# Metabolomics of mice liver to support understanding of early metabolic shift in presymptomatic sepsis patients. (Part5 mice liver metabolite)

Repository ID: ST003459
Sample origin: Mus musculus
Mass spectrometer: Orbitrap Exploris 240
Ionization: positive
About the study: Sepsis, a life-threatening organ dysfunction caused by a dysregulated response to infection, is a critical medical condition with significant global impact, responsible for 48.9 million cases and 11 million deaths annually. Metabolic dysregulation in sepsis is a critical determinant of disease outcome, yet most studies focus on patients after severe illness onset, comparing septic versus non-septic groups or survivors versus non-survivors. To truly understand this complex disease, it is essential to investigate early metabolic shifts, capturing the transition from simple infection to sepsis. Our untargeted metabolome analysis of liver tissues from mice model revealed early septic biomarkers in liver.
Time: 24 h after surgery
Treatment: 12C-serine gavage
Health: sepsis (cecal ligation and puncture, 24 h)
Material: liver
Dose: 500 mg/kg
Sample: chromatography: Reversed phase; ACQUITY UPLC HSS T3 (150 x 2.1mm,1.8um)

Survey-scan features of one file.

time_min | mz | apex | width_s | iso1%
10.04 | 653.407 | 7.5e4 | 14 | -
10.04 | 123.055 | 6.8e4 | 9 | -
10.04 | 127.075 | 6.6e4 | 11 | -
10.06 | 353.230 | 3.3e5 | 9 | -
10.06 | 400.342 | 1.2e5 | 5 | -
10.06 | 548.452 | 7.3e4 | 9 | -
10.06 | 619.527 | 6.2e4 | 11 | -
10.07 | 359.243 | 9.1e4 | 28 | -
10.07 | 193.970 | 6.5e4 | 7 | -
10.08 | 398.232 | 1.2e5 | 3 | -
10.08 | 291.195 | 8.7e4 | 37 | -
10.08 | 631.392 | 8.1e4 | 10 | -
10.08 | 85.101 | 7.1e4 | 9 | -
10.08 | 121.101 | 6.9e4 | 16 | -
10.08 | 319.284 | 6.9e4 | 22 | -
10.08 | 249.206 | 6.9e4 | 18 | -
10.08 | 472.780 | 6.8e4 | 7 | -
10.09 | 549.416 | 1.9e5 | 24 | 64
10.09 | 230.183 | 8.9e4 | 24 | -
10.09 | 193.122 | 7.8e4 | 24 | -
10.09 | 111.080 | 7.4e4 | 18 | -
10.09 | 163.075 | 6.5e4 | 15 | -
10.10 | 372.347 | 1.4e5 | 3 | -
10.10 | 318.264 | 6.9e4 | 12 | -
10.11 | 347.125 | 9.4e4 | 13 | -
10.11 | 301.237 | 7.4e4 | 3 | -
10.11 | 154.123 | 7.1e4 | 3 | -
10.12 | 267.231 | 7.2e4 | 3 | -
10.12 | 253.143 | 6.7e4 | 30 | -
10.12 | 315.134 | 6.1e4 | 5 | -
10.13 | 360.362 | 2.2e5 | 5 | -
10.13 | 535.335 | 9.6e4 | 42 | -
10.13 | 89.071 | 8.3e4 | 33 | -
10.13 | 225.185 | 7.1e4 | 3 | -
10.13 | 469.329 | 5.5e4 | 10 | -
10.14 | 440.268 | 7.7e4 | 8 | -
10.14 | 624.236 | 7.6e4 | 9 | -
10.14 | 135.117 | 7.0e4 | 16 | -
10.14 | 163.112 | 5.6e4 | 7 | -
10.16 | 250.214 | 2.0e5 | 3 | -
10.16 | 314.277 | 1.0e5 | 10 | -
10.16 | 521.829 | 7.9e4 | 10 | -
10.16 | 185.154 | 7.3e4 | 9 | -
10.16 | 526.431 | 6.8e4 | 8 | -
10.16 | 207.159 | 6.4e4 | 13 | -
10.16 | 187.133 | 5.9e4 | 7 | -
10.17 | 281.912 | 8.8e4 | 28 | -
10.17 | 440.869 | 7.8e4 | 11 | -
10.17 | 256.300 | 6.5e4 | 6 | -
10.18 | 255.158 | 9.3e4 | 30 | -
10.18 | 380.337 | 6.5e4 | 5 | -
10.18 | 131.070 | 6.4e4 | 5 | -
10.19 | 246.178 | 7.5e4 | 11 | -
10.19 | 172.170 | 7.2e4 | 6 | -
10.19 | 343.296 | 7.2e4 | 9 | -
10.19 | 511.328 | 5.9e4 | 6 | -
10.20 | 313.274 | 5.0e5 | 11 | -
10.20 | 321.240 | 1.4e5 | 11 | -
10.20 | 143.070 | 7.7e4 | 10 | -
10.20 | 103.050 | 7.3e4 | 9 | -
10.20 | 518.813 | 7.0e4 | 26 | -
10.20 | 632.277 | 6.6e4 | 7 | -
10.21 | 586.453 | 8.6e4 | 3 | -
10.21 | 327.078 | 7.5e4 | 9 | -
10.21 | 422.311 | 6.2e4 | 9 | -
10.22 | 223.169 | 9.3e4 | 40 | -
10.23 | 527.403 | 1.7e5 | 20 | 61
10.23 | 397.272 | 8.9e4 | 22 | -
10.23 | 387.322 | 8.6e4 | 3 | -
10.23 | 109.065 | 6.7e4 | 11 | -
10.23 | 315.253 | 6.4e4 | 3 | -
10.23 | 88.022 | 6.0e4 | 7 | -
10.23 | 350.327 | 5.7e4 | 8 | -
10.24 | 320.316 | 1.9e5 | 4 | -
10.24 | 542.426 | 1.1e5 | 3 | -
10.24 | 557.348 | 1.0e5 | 43 | -
10.24 | 283.225 | 9.5e4 | 7 | -
10.24 | 498.400 | 9.1e4 | 3 | -
10.24 | 113.096 | 7.2e4 | 11 | -
10.24 | 380.301 | 6.8e4 | 6 | -
10.24 | 571.430 | 6.8e4 | 5 | -
10.24 | 143.107 | 6.5e4 | 5 | -
10.24 | 153.127 | 5.4e4 | 4 | -
10.25 | 261.242 | 5.9e5 | 4 | -
10.25 | 303.289 | 1.6e5 | 4 | -
10.25 | 400.273 | 9.1e4 | 3 | -
10.25 | 183.138 | 8.8e4 | 43 | -
10.25 | 315.134 | 7.7e4 | 14 | -
10.25 | 337.272 | 7.3e4 | 22 | -
10.27 | 454.374 | 9.2e4 | 3 | -
10.27 | 254.248 | 8.2e4 | 5 | -
10.27 | 564.359 | 6.8e4 | 10 | -
10.27 | 215.126 | 6.6e4 | 22 | -
10.27 | 358.241 | 6.3e4 | 3 | -
10.28 | 308.899 | 5.1e5 | 3 | -
10.28 | 507.793 | 3.3e5 | 3 | -
10.28 | 149.961 | 3.0e5 | 3 | -
10.28 | 481.817 | 2.8e5 | 5 | -
10.28 | 521.773 | 2.6e5 | 5 | -
10.28 | 181.987 | 2.1e5 | 4 | -
